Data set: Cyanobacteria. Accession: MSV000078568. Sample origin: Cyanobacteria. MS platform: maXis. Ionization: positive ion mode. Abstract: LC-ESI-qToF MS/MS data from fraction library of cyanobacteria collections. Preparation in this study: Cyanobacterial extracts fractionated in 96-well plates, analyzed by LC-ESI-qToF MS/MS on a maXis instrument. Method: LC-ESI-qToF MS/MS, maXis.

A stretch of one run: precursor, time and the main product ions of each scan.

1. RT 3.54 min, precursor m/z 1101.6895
397.195 100
749.420 74
363.189 48
750.425 31
398.199 29
364.193 18
345.177 12
751.426 7
375.215 6
399.204 3
381.201 3
392.182 3
746.403 2
323.193 2
749.307 2
365.191 2
221.111 2
376.218 2

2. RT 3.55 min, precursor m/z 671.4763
375.212 100
301.214 78
185.131 68
229.158 48
376.221 34
211.148 28
145.101 22
186.134 19
157.098 19
283.204 18
247.167 18
315.189 18
187.147 18
143.106 17
302.220 16
321.168 16
201.162 12
319.223 12

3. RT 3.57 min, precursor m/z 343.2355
301.137 100
185.130 52
305.124 32
341.197 32
300.124 29
224.978 26
263.124 25
212.170 24
227.106 24
121.101 24
143.083 23
301.087 23
245.113 22
203.119 22
319.151 22
93.077 21
321.670 21
149.090 21

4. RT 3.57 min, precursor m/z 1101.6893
749.419 100
397.196 78
363.188 67
750.424 49
398.199 29
375.211 25
376.216 12
364.195 11
345.179 10
727.454 10
395.174 8
751.429 8
755.409 8
747.336 7
372.170 6
699.241 6
877.050 6
319.136 6

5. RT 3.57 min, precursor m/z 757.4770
405.223 100
375.213 49
403.242 20
406.224 16
358.206 12
359.219 12
357.203 11
376.215 10
407.236 9
343.184 9
407.200 9
315.190 9
257.149 8
285.142 8
404.247 8
408.213 7
301.176 7
287.159 6

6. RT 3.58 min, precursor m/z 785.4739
433.217 100
375.212 84
376.217 32
431.204 31
434.220 25
435.231 21
405.227 18
343.185 16
419.233 16
357.204 13
430.189 13
429.179 12
435.176 11
358.209 11
401.189 10
301.174 10
315.186 10
373.188 10

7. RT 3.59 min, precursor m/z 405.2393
358.209 100
357.202 93
359.214 61
403.239 50
285.143 46
360.226 34
292.120 33
145.097 31
301.179 30
375.208 29
343.181 27
315.187 26
171.113 25
373.195 25
285.191 23
254.145 23
97.059 22
345.174 22

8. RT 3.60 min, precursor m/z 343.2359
301.139 100
145.098 68
300.130 64
319.149 55
185.134 47
225.163 45
262.148 45
183.115 44
233.165 41
129.069 38
268.129 37
341.202 34
337.330 33
115.080 32
265.085 32
302.144 32
262.055 32
228.141 31

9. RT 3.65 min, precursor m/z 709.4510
375.212 100
359.217 33
373.197 21
376.217 16
357.202 16
358.207 15
343.186 10
374.199 7
360.220 7
377.228 6
257.151 6
341.170 6
315.189 4
355.183 4
286.152 3
316.196 3
303.154 3
285.147 3

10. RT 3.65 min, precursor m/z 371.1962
286.151 100
341.171 99
269.150 47
355.188 39
257.111 36
369.252 31
185.127 30
215.064 29
199.148 25
275.133 25
342.170 24
230.086 23
303.156 22
173.055 21
268.142 20
216.104 19
285.150 19
167.131 19

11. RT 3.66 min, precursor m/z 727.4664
375.214 100
376.217 26
373.198 24
377.223 7
374.200 6
315.192 4
341.171 3
343.187 3
301.177 2
389.189 2
358.210 2
342.173 2
391.209 2
359.216 1
357.202 1
316.193 1
355.186 1
257.148 1

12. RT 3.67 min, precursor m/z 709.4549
375.213 100
373.196 30
359.219 28
376.216 18
357.203 11
374.199 8
315.189 8
341.170 7
358.207 6
343.184 5
360.222 5
355.185 5
344.190 5
377.220 5
361.231 4
301.174 3
257.147 3
341.205 3

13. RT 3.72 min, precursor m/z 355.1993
315.155 100
316.159 19
333.165 17
229.119 5
334.166 5
339.201 4
303.144 4
161.057 3
317.160 3
353.256 3
229.153 3
208.113 3
268.154 3
353.153 3
333.221 3
105.069 3
110.071 3
315.276 3

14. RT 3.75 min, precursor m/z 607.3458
315.153 100
333.165 48
316.159 29
303.153 23
329.175 18
359.213 12
317.167 11
313.158 11
275.160 9
319.141 9
304.160 9
313.145 8
604.225 8
471.202 8
390.210 7
508.238 7
439.151 7
601.137 7

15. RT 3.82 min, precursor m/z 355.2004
315.157 100
353.169 88
336.222 52
200.102 46
327.188 44
156.096 39
353.228 38
320.225 37
125.138 35
277.180 35
141.067 34
280.209 34
309.209 34
311.692 32
150.054 32
239.105 31
283.165 31
296.114 31

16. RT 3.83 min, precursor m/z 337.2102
335.184 100
261.144 65
127.076 36
334.689 34
197.972 32
257.973 32
151.070 31
253.149 31
155.086 31
217.125 31
94.121 30
105.067 30
119.088 30
194.093 30
299.198 30
172.117 30
242.220 30
319.218 30

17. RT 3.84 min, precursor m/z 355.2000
315.155 100
353.228 92
316.157 88
342.213 66
327.188 55
301.214 53
107.086 52
324.212 51
333.162 51
341.203 50
299.199 49
353.175 49
142.073 47
288.083 47
161.097 45
285.215 45
145.098 43
263.167 43

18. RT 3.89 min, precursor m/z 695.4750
359.218 100
401.226 44
360.219 26
341.205 23
342.212 18
402.229 16
357.197 13
355.185 11
365.156 9
285.182 8
361.230 8
325.212 6
327.189 6
299.194 5
375.208 5
329.210 4
287.162 4
319.183 4

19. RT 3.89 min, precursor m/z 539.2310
335.183 100
319.184 85
463.197 80
185.139 76
460.287 75
251.159 73
188.149 69
397.232 68
233.145 59
474.938 59
252.180 58
329.173 58
245.078 57
276.158 57
133.979 54
163.110 54
243.172 54
259.172 54

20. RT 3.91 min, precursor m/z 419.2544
387.212 100
341.201 52
319.193 46
343.191 45
417.230 43
383.229 41
369.198 40
404.250 34
389.231 28
388.218 26
283.142 26
401.226 26
285.114 23
342.197 22
209.096 22
287.162 21
385.211 21
325.167 21

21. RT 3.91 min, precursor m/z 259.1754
169.092 100
213.121 99
185.130 89
237.099 84
161.055 71
198.087 65
131.085 61
147.080 60
247.046 58
116.969 57
188.054 57
215.102 57
169.996 55
257.225 55
119.016 54
159.114 54
241.157 54
257.158 54

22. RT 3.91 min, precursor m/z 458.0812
330.023 100
203.991 82
201.992 57
328.025 54
302.027 27
205.988 26
329.030 23
332.018 21
166.017 21
204.991 15
331.024 11
300.032 10
202.998 9
143.091 8
399.215 8
301.032 8
237.151 8
456.260 8

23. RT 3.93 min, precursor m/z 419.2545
387.211 100
343.226 47
389.229 45
401.230 43
417.223 39
341.205 34
344.226 32
229.118 30
189.087 29
317.166 28
287.162 25
400.219 25
347.211 24
335.123 23
357.201 22
404.250 22
117.070 21
283.209 20

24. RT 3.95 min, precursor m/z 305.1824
229.118 100
303.155 69
159.116 20
264.140 20
287.226 19
303.261 16
303.225 16
157.098 16
227.177 16
143.081 15
201.169 15
285.215 15
109.062 14
133.098 14
107.083 13
165.121 13
119.087 12
201.013 12

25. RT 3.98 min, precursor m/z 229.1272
185.129 100
144.090 83
227.177 80
171.074 78
145.106 67
123.007 62
179.045 55
182.062 55
186.129 55
170.091 53
152.156 51
159.083 51
183.100 51
143.081 49
169.070 49
95.048 47
109.066 47
205.021 47

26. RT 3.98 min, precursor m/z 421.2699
419.240 100
359.223 51
360.217 35
361.238 32
285.144 29
390.236 28
347.211 26
401.227 26
287.158 25
159.080 25
355.190 25
326.960 23
387.209 22
221.069 21
286.178 20
404.257 20
319.108 19
354.847 18

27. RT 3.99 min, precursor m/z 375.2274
373.198 100
343.186 68
231.133 56
100.998 49
109.100 49
275.167 41
341.168 39
285.138 36
258.144 34
117.067 34
129.067 33
143.085 32
225.130 32
253.063 32
279.196 32
344.207 32
335.177 31
181.106 30

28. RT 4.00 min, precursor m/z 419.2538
287.161 100
417.219 86
341.206 85
343.223 61
357.204 40
402.232 39
303.161 39
387.212 38
232.144 33
342.211 32
386.253 27
387.261 27
345.164 27
383.220 25
157.096 25
134.055 24
227.106 22
404.255 22

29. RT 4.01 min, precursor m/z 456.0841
201.993 100
330.023 94
328.026 93
203.989 87
329.028 28
302.027 28
300.029 22
331.029 21
202.996 19
205.986 16
166.016 15
379.184 14
356.213 14
292.699 13
332.022 13
391.243 11
454.243 11
165.019 11

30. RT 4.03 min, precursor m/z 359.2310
357.203 100
341.211 23
143.084 22
301.213 22
299.195 21
259.163 21
132.089 20
119.086 19
242.152 18
285.182 18
325.177 18
315.161 17
109.100 17
162.104 17
214.137 17
129.071 16
357.123 16
169.060 16

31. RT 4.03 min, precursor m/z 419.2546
417.224 100
287.159 63
232.140 61
361.232 54
401.228 50
338.202 40
331.190 39
332.196 39
402.257 38
337.045 38
106.075 35
323.203 35
147.121 34
105.077 32
189.094 32
378.667 32
369.186 32
149.076 31

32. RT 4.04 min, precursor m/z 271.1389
229.114 100
121.103 71
159.123 53
212.135 53
239.111 51
254.119 49
153.036 48
175.118 48
193.082 46
173.136 45
251.167 45
103.049 44
120.084 44
238.828 44
119.077 43
245.977 43
147.080 42
163.145 42

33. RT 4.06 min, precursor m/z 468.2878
450.260 100
128.060 69
127.051 65
452.265 50
157.099 49
389.222 48
344.016 47
171.077 45
451.263 45
209.139 44
443.709 44
430.258 43
361.174 42
466.312 42
201.093 42
145.100 41
295.111 41
168.923 40

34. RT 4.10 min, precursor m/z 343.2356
341.208 100
213.124 15
229.113 14
279.167 14
323.191 14
303.156 14
227.102 11
292.147 10
184.025 10
288.173 10
338.153 10
241.227 10
275.230 10
204.141 10
129.067 9
203.104 9
134.980 9
166.066 9

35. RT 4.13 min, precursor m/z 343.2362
341.208 100
341.167 21
301.170 10
209.134 9
325.211 9
304.260 8
130.077 7
301.135 7
219.097 7
281.184 7
187.111 7
213.125 6
247.157 6
251.175 6
260.032 6
284.997 6
322.668 6
97.061 5

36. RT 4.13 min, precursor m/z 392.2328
292.161 100
223.096 63
374.204 46
298.214 39
221.054 34
293.170 34
390.190 32
110.060 30
197.131 27
359.194 27
283.048 25
125.100 24
259.131 24
300.204 23
313.684 23
147.075 23
109.100 22
201.121 22

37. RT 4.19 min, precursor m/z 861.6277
442.291 100
443.295 26
410.262 22
355.253 15
443.198 15
411.261 11
476.281 11
425.272 11
445.306 11
424.282 10
384.252 10
443.234 10
447.228 9
341.213 9
444.221 8
452.909 8
477.289 8
438.209 8

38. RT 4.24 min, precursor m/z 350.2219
333.200 100
271.128 83
332.204 68
105.069 66
139.046 61
242.155 60
260.105 59
123.081 57
106.069 55
131.046 53
161.100 52
165.090 52
181.115 52
203.140 52
149.126 51
205.197 51
258.129 50
119.046 49

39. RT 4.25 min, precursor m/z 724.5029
442.290 100
305.171 41
410.268 36
443.289 29
424.281 24
298.172 11
404.184 11
375.212 10
417.230 10
306.173 10
372.188 10
307.181 10
325.184 10
303.160 9
384.245 9
381.997 9
417.998 9
610.444 9

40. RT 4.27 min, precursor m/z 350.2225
105.068 100
271.130 45
332.204 45
171.121 36
216.109 33
135.080 28
333.200 26
131.037 26
192.985 26
333.085 25
214.131 24
147.083 23
133.102 23
228.142 23
347.249 23
129.071 22
156.092 22
227.132 22

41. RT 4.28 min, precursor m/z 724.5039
442.291 100
305.169 39
443.296 23
424.280 20
372.181 19
410.264 19
415.203 11
325.175 10
417.219 10
374.220 9
327.216 8
202.906 7
427.270 7
444.291 7
510.754 7
347.207 6
471.332 6
355.246 6

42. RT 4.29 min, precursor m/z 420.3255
386.300 100
402.295 75
387.313 72
286.214 55
276.197 51
344.255 44
341.213 43
358.301 43
246.188 39
418.227 38
345.194 32
202.116 31
417.227 31
157.096 30
401.225 29
278.207 29
206.149 27
258.177 26

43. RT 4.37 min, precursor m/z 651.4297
337.196 100
338.203 35
339.200 15
333.202 13
331.189 7
341.201 7
334.193 6
343.218 6
340.195 6
259.151 5
328.189 5
401.234 5
491.810 5
474.232 4
335.178 4
197.052 4
603.348 4
263.122 4

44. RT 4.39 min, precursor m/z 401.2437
399.212 100
341.206 75
399.169 48
342.210 46
353.169 39
269.067 30
269.150 26
229.116 25
257.111 22
325.214 21
206.128 20
343.222 20
297.145 20
133.068 19
163.079 19
178.125 18
381.195 18
240.091 18

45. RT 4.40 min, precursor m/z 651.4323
337.198 100
338.206 59
335.177 37
341.206 28
258.146 21
319.184 15
336.185 11
303.153 11
339.202 11
343.223 9
371.179 9
340.224 9
355.192 8
399.195 8
340.198 7
420.758 7
271.139 7
334.235 6

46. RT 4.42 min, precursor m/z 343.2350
341.206 100
159.114 11
283.219 7
180.083 7
169.099 7
331.163 7
262.049 6
322.217 6
125.098 6
163.115 6
305.191 6
215.091 6
249.140 6
267.220 6
242.094 5
295.208 5
157.097 5
300.246 5

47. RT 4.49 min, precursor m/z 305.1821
303.156 100
303.232 23
285.216 13
177.049 12
287.236 10
245.115 9
95.080 9
157.100 9
145.098 9
245.196 8
187.110 8
191.035 7
151.075 7
229.155 7
184.101 6
174.066 6
217.082 6
273.141 6

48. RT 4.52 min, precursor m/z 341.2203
339.194 100
261.144 71
263.167 39
265.177 33
195.116 25
323.197 23
143.080 23
229.115 21
186.083 20
302.155 19
138.875 18
308.142 17
140.956 16
193.115 16
249.133 16
261.186 16
171.117 15
213.156 15

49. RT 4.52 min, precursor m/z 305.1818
303.153 100
285.218 80
303.243 65
199.147 63
217.153 56
155.109 55
195.173 53
244.166 52
271.127 49
105.071 47
125.127 47
122.121 45
223.115 45
168.091 44
201.162 44
119.020 43
119.084 43
124.005 43

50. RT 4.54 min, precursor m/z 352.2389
350.208 100
334.214 85
273.145 48
335.215 36
349.190 20
332.200 15
105.069 15
230.154 15
315.189 14
307.078 12
341.673 11
191.139 11
318.674 10
259.147 10
329.882 10
333.179 10
235.139 10
316.213 10

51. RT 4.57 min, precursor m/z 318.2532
248.162 100
316.225 80
107.084 33
157.097 32
147.075 30
230.148 26
173.130 24
298.212 24
196.165 23
206.151 22
185.129 22
301.213 21
302.232 20
275.153 19
249.163 19
199.149 18
265.115 17
141.074 16

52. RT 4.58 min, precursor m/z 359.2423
359.239 100
357.201 20
342.216 9
105.067 8
337.177 8
311.207 7
339.204 7
171.087 7
219.100 7
356.191 6
119.085 6
101.056 6
198.154 6
148.074 6
339.170 6
211.136 6
212.147 6
123.120 6

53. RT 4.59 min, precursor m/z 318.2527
316.226 100
248.162 85
145.101 49
135.078 36
159.113 36
153.126 35
105.067 34
301.215 34
187.147 32
107.082 30
119.083 30
260.077 27
144.092 26
299.204 26
202.152 24
275.154 23
137.084 23
204.150 23

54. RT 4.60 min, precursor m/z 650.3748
337.197 100
338.201 26
339.192 10
305.173 10
223.094 9
334.234 8
156.100 7
573.295 7
337.141 6
449.096 6
341.205 6
298.132 6
335.180 6
403.205 6
223.140 6
339.271 6
337.258 6
112.895 5

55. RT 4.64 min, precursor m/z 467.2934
449.264 100
450.267 26
422.279 23
451.270 13
298.146 9
423.277 9
371.217 8
189.121 7
245.114 6
133.095 6
432.242 6
454.267 6
255.135 6
199.153 5
452.040 5
465.289 5
353.207 5
421.271 5

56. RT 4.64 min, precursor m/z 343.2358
341.208 100
197.132 36
325.208 31
262.180 27
153.068 23
282.178 23
279.163 23
187.135 22
140.963 21
168.091 21
261.188 21
340.213 20
171.114 20
211.147 20
261.145 20
303.125 20
323.157 20
179.029 19

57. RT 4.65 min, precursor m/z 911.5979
449.264 100
467.275 97
450.266 48
468.277 36
189.121 26
423.280 19
393.279 16
353.207 16
469.287 15
422.282 14
298.145 13
477.238 11
413.222 11
466.257 11
147.077 10
314.220 10
175.110 9
312.175 9

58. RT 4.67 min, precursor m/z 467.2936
449.265 100
450.269 23
422.276 16
189.122 12
423.278 11
326.183 7
451.271 6
431.254 5
353.207 4
325.174 4
255.133 3
432.264 3
454.266 3
411.282 3
465.272 3
256.140 2
421.275 2
358.174 2

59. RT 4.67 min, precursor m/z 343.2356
341.207 100
285.220 14
82.051 14
139.131 13
186.132 13
143.085 12
171.075 12
304.062 12
222.106 12
304.259 12
305.138 12
180.107 12
151.115 11
320.204 11
130.080 11
128.060 11
299.102 11
117.070 10

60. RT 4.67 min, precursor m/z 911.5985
467.276 100
449.265 33
468.277 22
469.294 12
450.263 11
422.271 8
189.119 7
325.169 7
255.134 5
487.290 5
395.236 5
608.131 5
451.270 5
377.201 4
217.057 4
446.229 4
175.152 4
273.142 4

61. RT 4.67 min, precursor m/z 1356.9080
467.275 100
911.566 87
449.263 70
468.278 40
912.567 39
450.273 37
422.278 23
189.123 15
451.272 14
469.281 11
914.579 11
485.279 10
913.565 10
437.268 8
216.111 8
423.288 8
312.177 8
411.117 8

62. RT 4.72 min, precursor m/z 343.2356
341.208 100
159.118 14
147.114 13
300.207 12
175.146 10
106.077 10
131.089 10
340.229 10
323.198 8
95.050 8
195.067 8
109.104 8
176.078 7
261.144 7
141.055 7
163.109 7
188.915 7
251.195 7

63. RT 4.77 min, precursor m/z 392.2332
360.189 100
303.123 62
361.193 58
223.094 46
295.203 44
375.267 38
236.103 29
374.206 29
376.266 24
205.082 23
287.159 22
390.276 22
151.035 21
319.202 21
373.233 21
357.203 20
199.072 18
215.142 18

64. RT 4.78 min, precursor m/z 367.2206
214.121 100
105.068 46
216.172 31
287.158 30
110.061 25
201.117 23
268.170 23
324.228 22
288.168 22
365.262 21
310.221 21
205.121 18
173.043 18
292.182 18
96.044 17
234.185 16
282.187 16
198.146 15

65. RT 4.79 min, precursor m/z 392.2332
360.191 100
374.206 61
375.265 57
236.101 52
223.095 49
295.204 40
361.200 40
238.158 35
291.159 30
237.159 30
221.131 28
334.178 27
237.111 26
335.234 26
239.080 22
346.211 22
246.140 21
135.081 21

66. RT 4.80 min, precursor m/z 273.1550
271.183 100
207.112 71
209.119 67
271.243 66
233.111 64
251.136 56
194.992 54
189.158 53
109.096 50
161.062 50
226.075 50
105.070 49
95.089 48
229.125 48
109.065 46
239.052 45
166.878 44
167.980 44

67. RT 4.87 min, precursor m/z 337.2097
335.222 100
320.256 83
335.181 50
261.061 46
302.247 43
165.089 37
275.198 37
155.088 36
107.082 30
141.001 30
229.119 29
161.188 28
334.180 28
180.137 27
187.115 24
187.145 24
259.128 24
259.166 24

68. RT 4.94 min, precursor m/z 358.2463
356.182 100
326.206 82
300.191 81
339.234 81
307.193 54
317.212 54
109.098 52
281.172 51
105.069 49
288.909 48
191.178 46
122.066 44
251.075 43
261.150 43
225.169 41
271.160 41
327.216 41
329.856 41

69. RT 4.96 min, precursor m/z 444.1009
316.044 100
314.044 93
201.993 79
203.990 62
205.988 35
318.041 31
166.018 23
286.050 20
315.046 20
317.044 12
290.046 11
130.045 10
409.277 9
319.043 8
343.227 8
393.267 6
419.227 6
381.216 6

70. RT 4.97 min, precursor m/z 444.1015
316.043 100
203.990 77
314.045 71
201.992 64
318.037 38
205.987 28
166.016 20
315.049 16
317.041 14
286.051 12
319.039 10
204.992 10
289.045 9
290.046 8
168.013 7
130.040 7
206.995 6
329.206 6

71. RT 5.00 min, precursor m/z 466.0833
449.261 100
464.070 86
428.091 63
450.266 43
340.026 31
430.090 30
387.253 24
451.280 22
429.091 19
431.080 18
367.210 16
402.242 15
370.129 13
450.060 12
464.287 12
420.224 11
403.232 11
191.148 11

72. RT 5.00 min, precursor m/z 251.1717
233.151 100
205.157 36
187.146 28
137.057 20
215.141 20
249.185 19
154.077 15
179.101 14
234.151 13
161.131 13
119.083 12
105.069 11
224.766 10
93.073 10
162.132 9
107.086 9
137.130 9
131.085 9

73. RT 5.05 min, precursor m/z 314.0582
273.144 100
274.147 35
203.989 24
312.187 23
291.156 18
279.232 14
131.084 14
171.115 13
235.125 13
121.066 11
201.993 11
297.181 10
238.115 9
299.228 9
296.203 9
199.108 9
233.154 8
246.149 8

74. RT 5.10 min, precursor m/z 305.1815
175.108 100
264.193 89
178.091 68
207.099 57
303.186 50
303.230 47
303.139 46
165.056 31
136.048 30
301.211 30
135.073 28
229.157 28
273.144 27
217.080 27
302.216 25
109.095 21
177.051 20
241.202 20
